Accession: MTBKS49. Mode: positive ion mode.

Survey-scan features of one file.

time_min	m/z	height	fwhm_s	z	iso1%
12.72	245.880	5.0e1	13	-	-
12.72	547.365	3.8e1	8	-	-
12.73	478.208	4.7e1	17	-	-
12.73	707.469	3.8e1	8	-	-
12.73	154.967	3.6e1	31	-	-
12.74	639.282	7.5e1	16	1	47
12.74	261.221	5.3e1	13	-	-
12.74	504.170	4.0e1	11	-	-
12.75	671.277	4.2e1	16	-	-
12.77	409.273	1.1e2	9	-	-
12.77	686.294	3.8e1	13	-	-
12.78	336.262	7.3e1	17	1	34
12.78	186.981	6.3e1	63	-	-
12.81	408.264	8.8e1	26	-	-
12.81	410.273	4.4e1	8	-	-
12.82	140.992	9.0e1	3	-	-
12.83	391.277	4.1e1	7	-	-
12.85	478.201	4.4e1	8	-	-
12.86	409.271	1.1e2	10	-	-
12.86	529.358	7.7e1	9	-	-
12.86	615.406	3.9e1	6	-	-
12.89	469.281	3.9e1	9	-	-
12.90	634.442	3.7e1	11	-	-
12.90	142.990	4.5e1	8	-	-
12.96	657.281	4.1e1	5	-	-
12.97	640.295	5.3e1	6	-	-
12.98	139.988	7.4e1	60	-	-
12.98	111.520	5.8e1	7	-	-
12.98	102.128	3.8e1	12	-	-
12.98	100.960	3.8e1	27	-	-
12.99	243.882	1.0e2	6	-	-
12.99	429.238	4.3e1	13	-	-
13.00	140.991	1.0e2	4	-	-
13.01	182.962	1.2e2	163	-	-
13.03	571.476	4.8e1	18	-	-
13.04	223.989	3.9e1	11	-	-
13.05	673.293	5.3e1	13	-	-
13.07	243.884	1.1e2	16	1	27
13.09	817.497	4.3e1	3	-	-
13.11	595.467	4.2e1	7	-	-
13.11	100.957	4.1e1	9	-	-
13.12	657.293	5.4e1	10	-	-
13.14	529.367	4.8e1	5	-	-
13.17	142.991	4.1e1	11	-	-
13.18	353.269	7.6e1	14	-	-
13.19	631.405	3.7e1	6	-	-
13.20	571.471	5.4e1	9	-	-
13.22	673.286	6.3e1	10	-	-
13.22	622.279	5.3e1	3	-	-
13.22	705.284	4.5e1	4	-	-
13.23	245.879	4.6e1	10	-	-
13.23	623.276	7.2e1	10	1	38
13.24	145.956	7.6e1	64	-	-
13.24	641.286	5.4e1	6	-	-
13.27	637.267	9.0e1	9	-	-
13.27	409.270	3.7e1	9	-	-
13.28	392.272	6.9e1	16	-	-
13.28	687.264	3.9e1	6	-	-
13.29	243.884	1.1e2	48	-	-
13.29	621.271	7.6e1	8	-	-
13.29	638.273	7.7e1	17	-	-
13.29	142.990	4.0e1	4	-	-
13.30	147.937	9.6e1	3	-	-
13.30	243.887	9.3e1	6	-	-
13.30	623.263	4.7e1	11	-	-
13.30	112.517	4.2e1	12	-	-
13.30	707.460	3.6e1	7	-	-
13.33	141.983	3.7e1	22	-	-
13.34	732.576	4.1e1	3	-	-
13.34	223.987	3.9e1	12	-	-
13.34	641.293	5.6e1	21	-	-
13.35	622.276	4.5e1	5	-	-
13.36	184.986	1.1e2	20	-	-
13.36	637.270	7.4e1	11	-	-
13.36	353.267	5.5e1	10	-	-
13.36	595.471	5.0e1	12	-	-
13.36	674.286	3.9e1	15	-	-
13.38	393.279	4.2e1	20	-	-
13.39	673.287	8.8e1	23	-	-
13.39	687.287	4.5e1	4	-	-
13.40	278.250	3.9e1	5	-	-
13.40	672.281	5.3e1	39	-	-
13.43	672.284	5.5e1	5	-	-
13.43	142.991	3.8e1	18	-	-
13.43	278.245	3.6e1	16	-	-
13.45	245.880	5.6e1	16	-	-
13.45	640.288	1.2e2	27	-	-
13.45	571.478	5.8e1	13	-	-
13.46	689.285	7.5e1	23	1	63
13.47	705.285	4.4e1	17	-	-
13.48	657.291	1.6e2	32	1	41
13.48	471.207	8.5e1	9	-	-
13.48	615.411	8.4e1	26	-	-
13.48	393.273	4.2e1	10	-	-
13.49	707.476	4.5e1	9	-	-
13.49	634.424	4.2e1	15	-	-
13.49	560.400	4.1e1	13	-	-
13.51	470.208	1.3e2	19	-	-
13.51	656.283	1.1e2	22	-	-
13.51	671.275	8.2e1	32	-	-
